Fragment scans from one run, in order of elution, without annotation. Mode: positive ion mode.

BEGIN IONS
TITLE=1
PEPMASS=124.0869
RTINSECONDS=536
124.157 1
124.084 100
124.057 11
124.038 4
123.091 3
END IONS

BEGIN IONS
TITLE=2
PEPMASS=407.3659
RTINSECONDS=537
407.361 100
405.265 13
389.281 13
341.035 9
299.228 20
283.258 14
270.218 21
269.216 18
269.139 13
257.041 8
235.170 20
217.208 18
204.169 19
203.168 11
193.115 20
173.129 17
167.192 20
165.090 22
151.098 20
139.056 19
135.118 17
128.101 23
97.090 18
END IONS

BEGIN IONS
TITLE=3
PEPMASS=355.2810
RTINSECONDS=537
355.279 100
353.224 17
337.261 8
282.184 7
277.197 6
END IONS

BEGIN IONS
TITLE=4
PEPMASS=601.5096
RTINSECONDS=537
599.508 92
599.461 100
599.430 87
565.201 52
475.404 49
392.309 57
365.138 62
349.230 67
349.202 65
341.278 77
337.273 54
335.128 56
333.251 67
325.271 58
325.236 57
317.209 54
309.271 56
295.254 88
293.255 67
289.248 48
283.262 87
277.213 49
275.183 55
247.197 84
204.109 50
151.095 48
124.128 48
105.035 46
END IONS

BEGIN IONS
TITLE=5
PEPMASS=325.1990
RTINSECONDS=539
325.200 100
310.200 6
306.325 8
269.130 3
252.208 5
249.123 10
149.080 13
137.135 13
101.051 12
END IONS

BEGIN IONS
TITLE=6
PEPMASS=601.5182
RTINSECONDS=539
601.512 100
599.477 15
599.438 8
585.407 6
413.365 5
413.341 5
402.365 5
401.277 6
384.311 7
365.130 12
357.263 6
337.263 6
323.258 8
311.237 7
301.247 5
289.291 6
284.259 6
265.195 8
263.278 10
257.223 5
212.125 9
205.165 6
203.182 5
183.125 5
172.120 6
121.093 5
101.063 5
93.068 5
END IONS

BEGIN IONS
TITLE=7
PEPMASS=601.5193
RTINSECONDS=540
601.520 100
599.450 21
583.492 13
582.091 10
547.452 14
484.374 11
426.326 10
387.350 11
327.264 13
317.206 22
317.168 11
290.254 11
290.212 11
289.213 15
283.277 13
283.236 10
277.235 10
275.202 16
258.230 10
255.230 10
242.163 10
199.136 14
191.168 11
188.131 17
175.137 27
155.089 13
95.050 12
91.050 11
END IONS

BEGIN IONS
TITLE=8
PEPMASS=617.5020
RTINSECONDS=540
615.456 75
519.430 12
493.408 13
430.371 14
427.351 14
426.353 15
339.279 15
337.277 48
335.265 15
334.196 14
333.214 62
333.186 18
324.301 38
323.295 100
323.189 13
321.271 27
306.207 18
291.279 12
279.226 17
275.210 12
265.257 15
263.287 13
261.231 21
247.241 13
188.104 16
179.105 12
176.153 13
143.101 13
END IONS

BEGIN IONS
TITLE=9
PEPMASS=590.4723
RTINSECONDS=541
590.473 100
511.467 20
367.325 16
363.168 17
328.260 16
324.298 18
323.296 27
323.269 18
314.263 16
313.281 24
311.221 38
309.242 37
309.200 17
297.282 26
295.269 26
293.207 25
290.206 40
287.241 16
249.224 17
246.188 15
223.093 19
211.123 20
188.129 15
177.128 15
165.097 34
159.119 15
136.090 19
129.063 20
END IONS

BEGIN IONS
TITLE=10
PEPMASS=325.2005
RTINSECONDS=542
325.197 100
323.296 17
323.181 9
308.220 5
307.209 5
280.249 3
261.018 6
258.983 4
251.249 2
251.203 4
223.143 7
223.120 4
201.168 4
153.128 4
152.068 6
149.092 5
END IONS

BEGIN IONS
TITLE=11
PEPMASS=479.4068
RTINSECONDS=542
479.403 100
463.396 17
269.161 18
266.255 54
265.259 70
252.178 27
247.232 23
239.127 18
224.205 17
223.186 43
215.167 41
199.166 19
199.126 19
197.150 52
181.143 22
179.141 100
179.097 20
164.138 25
161.133 98
137.132 25
122.091 26
121.095 25
105.076 17
97.110 23
97.062 20
95.084 27
94.073 23
93.069 52
END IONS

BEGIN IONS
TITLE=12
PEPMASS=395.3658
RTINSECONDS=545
393.357 66
393.305 67
379.400 21
377.340 47
377.304 80
339.292 64
333.282 100
309.299 56
303.186 64
301.274 41
297.269 65
285.246 41
275.273 74
225.136 57
224.121 47
215.182 65
195.192 41
159.093 99
149.130 49
147.113 41
145.104 43
133.097 76
113.135 59
97.106 12
96.087 65
END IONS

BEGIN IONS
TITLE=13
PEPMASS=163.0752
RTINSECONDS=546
163.103 4
163.076 100
162.109 20
END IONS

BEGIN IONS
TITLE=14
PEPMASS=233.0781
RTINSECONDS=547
233.077 100
206.176 3
END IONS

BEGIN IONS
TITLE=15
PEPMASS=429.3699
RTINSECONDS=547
429.367 100
427.114 7
423.792 7
411.368 8
401.319 14
395.223 13
372.352 6
367.210 12
283.188 10
272.211 15
262.179 14
246.162 15
233.149 7
223.188 15
221.081 16
219.146 4
219.119 9
205.195 18
205.126 16
179.082 14
177.084 12
171.097 12
167.145 13
167.096 10
165.094 43
163.105 17
127.113 15
END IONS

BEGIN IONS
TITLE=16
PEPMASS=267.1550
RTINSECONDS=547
251.210 91
249.173 23
211.069 81
113.095 100
END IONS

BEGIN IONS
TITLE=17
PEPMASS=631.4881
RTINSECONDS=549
631.491 100
629.474 46
629.412 9
629.203 7
628.484 8
615.524 14
615.477 21
575.478 8
353.210 7
352.269 8
351.254 17
348.212 8
339.286 16
337.269 9
333.241 13
325.214 8
323.292 21
309.280 8
299.241 7
293.190 8
279.203 9
275.209 8
261.214 13
257.181 7
212.136 8
177.129 11
167.148 8
107.051 8
END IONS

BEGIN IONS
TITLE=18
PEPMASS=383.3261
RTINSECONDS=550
381.326 28
381.270 76
381.216 50
338.332 34
325.989 40
313.330 18
312.311 44
301.286 44
299.233 46
247.272 54
247.248 100
231.146 39
217.184 43
213.165 67
213.146 53
190.121 52
177.122 60
175.110 12
161.099 29
159.109 56
149.138 50
107.085 52
97.060 79
END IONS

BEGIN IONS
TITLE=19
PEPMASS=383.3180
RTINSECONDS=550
381.301 68
381.263 43
365.319 54
365.250 63
363.301 75
347.384 33
339.310 41
307.142 37
250.218 65
248.235 57
247.233 100
247.199 69
202.161 56
163.115 54
161.102 35
149.063 53
79.057 57
END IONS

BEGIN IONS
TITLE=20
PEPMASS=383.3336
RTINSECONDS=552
383.330 100
381.345 6
381.253 7
381.125 7
367.276 4
339.342 5
285.286 7
281.227 4
201.165 8
181.194 7
177.156 7
171.116 4
161.127 7
157.099 2
154.119 12
147.114 9
147.076 3
END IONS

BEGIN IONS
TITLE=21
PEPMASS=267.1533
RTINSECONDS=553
267.151 100
209.105 20
207.162 25
86.076 7
END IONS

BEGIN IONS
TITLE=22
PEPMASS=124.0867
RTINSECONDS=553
124.272 2
124.169 2
124.085 100
124.062 13
123.090 13
END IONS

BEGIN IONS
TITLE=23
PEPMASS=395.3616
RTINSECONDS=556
393.272 52
378.333 43
377.330 100
361.239 35
359.184 18
354.352 27
354.195 42
299.262 52
275.280 32
256.163 57
195.126 89
189.167 65
173.130 49
171.104 37
162.086 41
161.068 45
159.112 59
155.188 51
134.085 14
121.097 34
99.084 69
END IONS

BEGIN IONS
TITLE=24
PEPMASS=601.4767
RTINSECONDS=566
601.481 100
599.463 55
522.388 5
496.252 7
465.342 6
447.372 6
419.419 7
389.245 6
343.219 12
319.220 18
317.202 9
313.264 6
313.203 7
308.745 6
299.208 5
297.291 7
293.199 9
282.189 6
265.203 8
233.188 7
231.191 6
218.096 5
201.113 5
185.161 9
182.091 5
166.146 6
117.081 8
111.076 11
END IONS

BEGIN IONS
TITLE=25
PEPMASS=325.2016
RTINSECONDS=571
267.132 100
256.877 55
231.876 72
213.055 42
211.074 85
END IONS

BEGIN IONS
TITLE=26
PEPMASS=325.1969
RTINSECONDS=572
325.194 100
323.288 35
309.219 9
281.042 11
274.990 4
267.162 9
265.095 13
261.901 10
END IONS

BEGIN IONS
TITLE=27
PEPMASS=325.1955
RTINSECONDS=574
325.200 100
323.289 17
323.262 5
323.209 17
323.183 10
307.281 19
307.201 14
257.191 12
193.071 21
191.105 26
END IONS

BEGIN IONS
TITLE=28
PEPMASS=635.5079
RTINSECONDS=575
633.484 14
632.508 17
632.435 9
619.518 20
618.509 25
618.434 13
617.517 100
533.423 9
354.271 17
353.262 36
341.316 9
340.296 24
339.290 49
331.226 8
323.294 9
297.243 15
297.214 11
284.263 11
283.268 13
280.238 9
279.233 27
265.258 8
265.240 9
251.237 35
233.226 12
213.141 9
183.140 24
169.159 11
END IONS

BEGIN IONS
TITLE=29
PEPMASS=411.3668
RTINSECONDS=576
395.381 69
392.364 66
365.882 32
275.343 21
275.269 92
231.173 38
181.084 53
175.102 100
173.162 49
163.148 55
163.027 78
161.127 36
161.085 59
141.160 48
133.099 72
121.066 59
109.105 82
END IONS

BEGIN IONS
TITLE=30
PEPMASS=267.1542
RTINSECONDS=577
267.151 100
209.119 10
177.082 16
161.131 16
END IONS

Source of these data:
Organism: Homo sapiens
MS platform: maXis
Extract: 80% methanol
Clinical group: deceased
Method: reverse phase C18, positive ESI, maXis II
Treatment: decomposition of donor body outdoors
Material: skin swab
Data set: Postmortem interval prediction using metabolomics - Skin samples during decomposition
